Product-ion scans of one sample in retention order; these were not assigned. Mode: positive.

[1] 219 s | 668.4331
60-100%:
244.129
25-60%:
213.161, 326.245
5-25%:
120.086, 147.081, 173.130, 187.112, 201.123, 229.118, 245.131, 272.168, 327.247, 425.309, 456.273

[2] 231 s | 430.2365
60-100%:
86.104, 216.125
25-60%:
110.075, 130.092, 131.082, 183.147, 200.139, 340.296
5-25%:
129.105, 201.127, 203.141, 271.058, 391.197, 410.182

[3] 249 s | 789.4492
60-100%:
298.174, 472.273
25-60%:
120.085, 245.128, 263.135, 397.250, 473.275, 502.249, 538.284, 597.337, 615.346, 621.350, 715.416, 789.454

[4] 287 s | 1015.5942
60-100%:
462.265, 480.275, 498.289, 516.296
25-60%:
481.279, 499.282, 517.297
5-25%:
337.250, 463.268, 500.295, 504.287, 523.282, 538.286, 685.367

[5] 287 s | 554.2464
60-100%:
554.246
5-25%:
109.105, 119.090, 135.082, 137.139, 148.006, 149.095, 188.161, 269.191, 506.168, 518.226, 520.269, 536.229, 538.305

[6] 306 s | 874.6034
60-100%:
412.284, 430.295
25-60%:
431.298, 448.301, 466.315
5-25%:
159.095, 319.244, 320.243, 337.251, 413.287, 448.174, 449.310, 467.161, 467.315

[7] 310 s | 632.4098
60-100%:
355.264
25-60%:
223.129, 373.273, 374.273
5-25%:
211.175, 242.161, 251.167, 273.194, 391.276, 409.288, 431.274, 432.277, 445.230, 511.292

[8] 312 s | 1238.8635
60-100%:
424.305
25-60%:
429.259, 813.553, 830.572, 831.578, 835.533
5-25%:
353.246, 373.275, 389.266, 407.278, 425.307, 631.410, 814.558, 815.570

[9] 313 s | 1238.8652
60-100%:
424.306
25-60%:
425.307, 813.553, 830.578, 835.533
5-25%:
353.248, 373.273, 389.268, 407.279, 429.261, 814.553, 815.561, 831.575, 836.534

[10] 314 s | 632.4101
60-100%:
355.263, 356.265, 373.272, 374.276
25-60%:
337.254, 353.250, 391.283, 417.238, 429.259, 481.243, 632.406
5-25%:
375.279, 389.272, 426.251

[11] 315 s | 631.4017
60-100%:
353.248, 355.262, 373.272, 426.251
25-60%:
95.091, 335.237, 371.258, 374.277, 389.269, 391.286, 418.250, 436.258, 439.356, 622.401

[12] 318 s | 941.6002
60-100%:
497.291
25-60%:
399.326, 417.335, 418.337, 479.281, 498.299
5-25%:
271.207, 381.316, 400.324, 480.282, 481.275, 515.302, 517.314, 534.312

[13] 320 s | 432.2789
60-100%:
355.264, 432.277
25-60%:
81.074, 91.060, 109.103, 149.139, 165.135, 237.119, 239.181, 254.202, 305.204, 373.278, 395.812, 429.952

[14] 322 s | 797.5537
60-100%:
371.259
25-60%:
353.243, 354.252, 372.262
5-25%:
137.104, 318.139, 371.213, 388.138, 389.269, 393.164, 407.278, 514.223, 561.394, 593.805

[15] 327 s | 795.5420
60-100%:
353.247, 371.257, 389.266
25-60%:
343.268, 390.267
5-25%:
156.088, 187.120, 194.120, 348.879, 354.254, 391.272, 407.281, 408.281, 468.975

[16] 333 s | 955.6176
60-100%:
413.341, 493.297, 511.307
25-60%:
373.274, 395.330, 414.344, 431.351, 512.308, 529.319
5-25%:
355.263, 374.278, 396.337, 494.297, 857.647

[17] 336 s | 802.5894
60-100%:
355.264, 373.273
25-60%:
356.267
5-25%:
337.252, 357.273, 374.275
0-5%:
245.155, 247.165, 338.251, 375.277, 391.280, 392.289

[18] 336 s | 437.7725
60-100%:
355.262
25-60%:
356.266, 427.189
5-25%:
132.008, 185.138, 227.182, 245.155, 259.166, 357.275, 392.261, 405.160, 409.184, 417.180, 428.195

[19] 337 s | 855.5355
60-100%:
447.250
5-25%:
373.274, 374.283, 431.312, 447.305, 448.252, 449.250, 450.257, 466.257, 855.535
0-5%:
308.111, 445.237, 454.335, 483.289

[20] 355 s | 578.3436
60-100%:
578.345
5-25%:
108.068, 121.033, 183.064, 218.076, 227.118, 337.234, 338.673, 413.264, 465.242, 466.323, 485.279, 560.341, 576.309

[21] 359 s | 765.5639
60-100%:
357.278, 373.271
25-60%:
147.123, 299.139, 300.145, 337.249, 355.262, 391.277
5-25%:
138.095, 263.159, 264.938, 280.946, 492.095, 515.351

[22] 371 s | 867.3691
60-100%:
453.168
5-25%:
203.102, 226.083, 296.098, 437.190, 445.287, 453.318, 454.167, 455.166, 528.095
0-5%:
332.135, 376.898, 431.276, 829.478

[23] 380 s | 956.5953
60-100%:
564.304
25-60%:
565.310
5-25%:
104.113, 505.234, 506.231, 564.380, 564.441, 566.307
0-5%:
86.103, 496.983, 505.962, 554.964, 564.204, 566.601

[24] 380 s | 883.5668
60-100%:
357.277, 375.288
25-60%:
291.135, 358.280, 376.296, 491.273
5-25%:
339.268, 415.285, 445.288, 449.256, 493.294, 494.329, 509.281, 564.295

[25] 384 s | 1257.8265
60-100%:
473.240
25-60%:
474.244, 475.238, 865.535
5-25%:
476.238, 866.537, 867.531
0-5%:
415.290, 475.331, 477.244, 829.558, 830.560, 868.528, 869.549

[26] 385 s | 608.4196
60-100%:
357.279
25-60%:
358.279
5-25%:
148.135, 161.137, 185.087, 203.195, 207.144, 217.088, 339.273, 358.349, 399.319, 415.280, 450.255, 479.251

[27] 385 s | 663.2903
60-100%:
337.274
25-60%:
155.014, 338.276
5-25%:
98.989, 109.108, 133.106, 211.038, 227.175, 229.048, 263.239, 264.243, 289.953, 339.275, 357.281

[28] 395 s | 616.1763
60-100%:
616.176
25-60%:
557.163
5-25%:
114.073, 141.985, 206.107, 240.108, 259.117, 286.067, 301.175, 327.820, 348.181, 360.257, 558.164, 614.182

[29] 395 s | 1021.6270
60-100%:
520.338
25-60%:
521.343, 544.338
5-25%:
104.112, 184.079, 494.320, 502.327, 521.434, 522.343, 524.268, 526.292, 542.323, 543.327, 545.340

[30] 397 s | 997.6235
60-100%:
520.339
5-25%:
104.112, 184.078, 520.522, 521.343, 522.340, 542.319, 543.310, 544.340, 558.294, 566.318, 567.322, 570.345, 590.313

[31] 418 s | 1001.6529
60-100%:
522.357
25-60%:
523.357
5-25%:
104.111, 482.359, 483.364, 485.252, 504.337, 544.333, 545.332
0-5%:
424.688, 482.472, 524.352, 544.415, 546.348

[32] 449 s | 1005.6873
60-100%:
524.369
25-60%:
525.371
5-25%:
526.372, 546.352
0-5%:
104.112, 487.271, 503.249, 506.360, 524.450, 547.353

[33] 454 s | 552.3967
60-100%:
184.075
5-25%:
104.110, 116.077, 125.010, 241.778, 251.117, 253.087, 277.174, 297.198, 339.307, 367.332, 373.322, 403.163, 533.435

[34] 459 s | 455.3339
60-100%:
455.333
5-25%:
97.881, 107.076, 113.003, 115.042, 131.085, 140.083, 145.096, 174.136, 175.014, 232.118, 309.264, 366.224, 432.652

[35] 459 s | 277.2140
60-100%:
149.027
5-25%:
91.062, 95.089, 115.058, 118.043, 123.082, 149.051, 150.030, 169.062, 181.109, 193.026, 212.912, 217.102, 234.131

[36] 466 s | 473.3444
60-100%:
473.344
5-25%:
159.971, 161.137, 193.056, 195.064, 225.157, 233.134, 247.179, 285.237, 329.254, 359.126, 421.389, 421.780, 424.713

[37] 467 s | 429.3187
60-100%:
429.318
25-60%:
165.094
5-25%:
91.064, 95.091, 121.066, 125.066, 149.095, 166.102, 211.007, 255.063, 297.235, 313.202, 324.327, 325.331

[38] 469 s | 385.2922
60-100%:
385.289
5-25%:
67.092, 168.870, 169.005, 172.015, 181.098, 196.126, 237.102, 272.101, 301.169, 311.144, 324.323, 325.329, 348.285

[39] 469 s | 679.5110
60-100%:
351.252
25-60%:
349.267, 352.257, 353.262
5-25%:
164.927, 262.072, 290.221, 307.180, 315.207, 335.185, 337.281, 350.292, 351.997, 390.287

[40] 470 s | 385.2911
60-100%:
385.291
25-60%:
324.326
5-25%:
106.874, 112.048, 121.103, 149.109, 171.096, 174.139, 249.080, 317.190, 319.182, 324.358, 325.339, 329.077

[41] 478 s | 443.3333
60-100%:
443.334
5-25%:
98.993, 121.103, 124.127, 127.016, 140.092, 142.949, 173.057, 189.051, 213.141, 290.217, 295.111, 341.180, 361.299

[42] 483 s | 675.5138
60-100%:
321.240
25-60%:
377.265
5-25%:
192.019, 319.228, 321.154, 321.197, 322.240, 323.237, 378.271
0-5%:
98.987, 104.118, 184.081, 393.171, 404.424

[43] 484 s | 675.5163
60-100%:
321.240
25-60%:
319.244, 377.266
5-25%:
184.141, 268.106, 319.224, 321.206, 322.245, 322.326, 323.294, 348.237, 378.278, 413.190, 657.487

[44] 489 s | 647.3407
60-100%:
647.340
5-25%:
181.085, 228.141, 291.166, 292.233, 293.210, 295.080, 295.166, 321.236, 347.201, 348.284, 348.352, 371.259, 377.268

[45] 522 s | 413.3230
60-100%:
413.323
5-25%:
82.927, 102.062, 111.124, 113.010, 115.062, 121.100, 139.082, 141.098, 172.065, 204.023, 298.072, 350.123, 411.284

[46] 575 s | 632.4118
60-100%:
632.414
25-60%:
293.171
5-25%:
87.050, 108.072, 161.132, 244.128, 248.128, 277.218, 290.137, 308.151, 460.264, 572.393, 573.399, 630.404

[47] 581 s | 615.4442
60-100%:
615.440
5-25%:
99.096, 105.076, 121.112, 123.042, 144.075, 157.087, 172.083, 203.181, 219.075, 228.063, 241.076, 277.211, 341.305

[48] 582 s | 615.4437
60-100%:
615.442
25-60%:
341.151
5-25%:
87.047, 102.074, 103.056, 134.065, 143.020, 151.153, 175.129, 193.012, 220.986, 267.972, 295.121, 335.220

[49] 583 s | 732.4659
60-100%:
732.466
25-60%:
184.075
5-25%:
97.074, 155.110, 217.126, 297.139, 330.167, 364.218, 421.221, 451.225, 671.460, 672.477, 673.433, 730.461

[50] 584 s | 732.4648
60-100%:
732.456
5-25%:
184.075, 217.050, 224.106, 269.272, 282.297, 314.879, 320.267, 377.200, 471.281, 537.386, 644.711, 673.439, 730.432

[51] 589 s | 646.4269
60-100%:
646.426
25-60%:
586.405
5-25%:
86.101, 117.099, 132.105, 150.126, 262.146, 280.158, 441.296, 472.263, 474.285, 527.394, 587.408, 644.413

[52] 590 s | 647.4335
60-100%:
586.405, 647.431
25-60%:
132.105, 216.135, 234.154, 262.143, 534.313, 644.413
5-25%:
133.072, 280.154, 347.180, 456.281, 474.281, 590.402

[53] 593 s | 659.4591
60-100%:
659.458
25-60%:
599.439
5-25%:
242.894, 323.794, 333.148, 353.207, 354.206, 443.320, 465.328, 466.330, 487.330, 577.455, 600.430, 657.438

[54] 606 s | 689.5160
60-100%:
689.519
5-25%:
87.051, 163.076, 182.084, 190.906, 195.103, 210.223, 224.023, 249.146, 293.180, 295.111, 497.135, 595.459, 687.474

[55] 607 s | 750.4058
60-100%:
709.378, 710.386
25-60%:
711.382
5-25%:
151.114, 173.125, 271.964, 359.213, 387.293, 463.186, 490.232, 529.243, 606.550, 712.386, 714.555

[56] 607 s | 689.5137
60-100%:
689.512
5-25%:
89.072, 171.110, 190.905, 228.084, 235.065, 255.061, 311.172, 323.176, 380.252, 421.209, 632.452, 678.935, 687.430

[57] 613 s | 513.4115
60-100%:
513.411
5-25%:
511.200
0-5%:
163.106, 226.178, 269.941, 283.257, 284.271, 318.798, 323.156, 381.808, 458.071, 469.397, 510.389, 511.413

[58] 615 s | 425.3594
60-100%:
425.358
5-25%:
123.084, 125.981, 179.110, 189.012, 194.088, 228.249, 238.110, 265.078, 284.198, 295.151, 308.181, 343.225, 423.152

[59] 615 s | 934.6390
60-100%:
527.298, 581.233, 693.363, 749.425
25-60%:
415.175, 471.238, 528.306, 582.243, 637.301, 638.304, 675.350, 694.370, 731.419, 750.421

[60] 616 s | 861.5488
60-100%:
415.178, 471.236, 527.300
25-60%:
416.173, 528.299, 563.224, 581.234, 731.407, 861.539
5-25%:
472.244, 529.304, 619.287, 637.299, 675.349

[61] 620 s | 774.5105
60-100%:
774.504
5-25%:
93.862, 109.107, 175.131, 213.126, 226.080, 227.127, 326.953, 335.174, 355.125, 442.845, 497.373, 519.320, 772.490

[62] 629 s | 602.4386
60-100%:
602.435
25-60%:
600.420
5-25%:
101.070, 192.135, 228.096, 310.317, 319.090, 335.120, 379.197, 405.093, 432.237, 490.311, 494.320, 575.379

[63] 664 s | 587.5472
60-100%:
587.544
5-25%:
90.986, 169.199, 175.129, 203.028, 221.161, 310.128, 313.125, 421.332, 463.302, 580.598, 585.355, 585.468, 585.506

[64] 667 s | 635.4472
60-100%:
635.447
25-60%:
107.094, 175.140, 523.314, 633.424
5-25%:
147.008, 191.106, 207.104, 213.018, 235.016, 311.285, 347.236, 420.328, 520.249

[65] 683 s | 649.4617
60-100%:
649.462
25-60%:
647.446
5-25%:
151.045, 179.089, 184.892, 211.062, 287.199, 297.211, 337.164, 371.159, 477.577, 537.337, 537.346, 594.401

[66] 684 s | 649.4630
60-100%:
649.461
25-60%:
213.078, 647.444
5-25%:
90.982, 133.109, 175.964, 184.889, 187.047, 268.102, 330.095, 343.230, 417.001, 538.334, 646.402

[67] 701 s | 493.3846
60-100%:
381.260, 493.387
25-60%:
382.261
5-25%:
107.076, 133.113, 151.113, 216.979, 232.997, 239.090, 287.159, 360.147, 401.284, 445.312, 491.297

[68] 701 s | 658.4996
60-100%:
658.500
25-60%:
546.377, 656.485
5-25%:
191.034, 209.157, 225.076, 335.188, 349.205, 389.239, 497.227, 544.354, 545.382, 547.369, 613.658

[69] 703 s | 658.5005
60-100%:
658.499
25-60%:
546.369, 656.484
5-25%:
133.107, 183.150, 215.066, 298.920, 432.246, 485.134, 544.360, 545.372, 547.366, 599.522, 630.051

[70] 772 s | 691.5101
60-100%:
691.506
5-25%:
177.081, 221.007, 222.884, 282.962, 289.141, 337.123, 356.359, 437.207, 461.284, 501.549, 577.359, 689.433, 689.602

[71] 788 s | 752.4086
60-100%:
709.379, 710.383, 711.377
25-60%:
712.386, 713.383
5-25%:
158.964, 255.057, 285.140, 354.324, 387.128, 475.251, 557.749, 615.310, 709.457

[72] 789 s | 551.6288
60-100%:
551.634
25-60%:
97.111, 158.966, 213.010, 235.056, 272.101, 290.004, 300.924, 423.934, 480.879, 511.400, 549.297
5-25%:
150.984, 267.023

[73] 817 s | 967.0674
60-100%:
922.012
25-60%:
558.050, 923.013
5-25%:
143.999, 168.073, 209.978, 212.112, 232.924, 286.935, 298.226, 622.153, 817.994, 835.259, 878.313

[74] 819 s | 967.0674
60-100%:
922.008
25-60%:
923.007
5-25%:
83.092, 376.964, 565.858, 701.358, 750.931, 780.546, 784.577, 811.259, 814.093, 860.081, 922.244, 924.000

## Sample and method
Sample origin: Mus musculus
Mass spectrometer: maXis
Method: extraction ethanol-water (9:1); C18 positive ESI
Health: healthy
Genotype: specific pathogen free
Extract: ethanol-water (9:1)
Sex: female
Title: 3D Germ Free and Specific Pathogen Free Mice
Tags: mouse
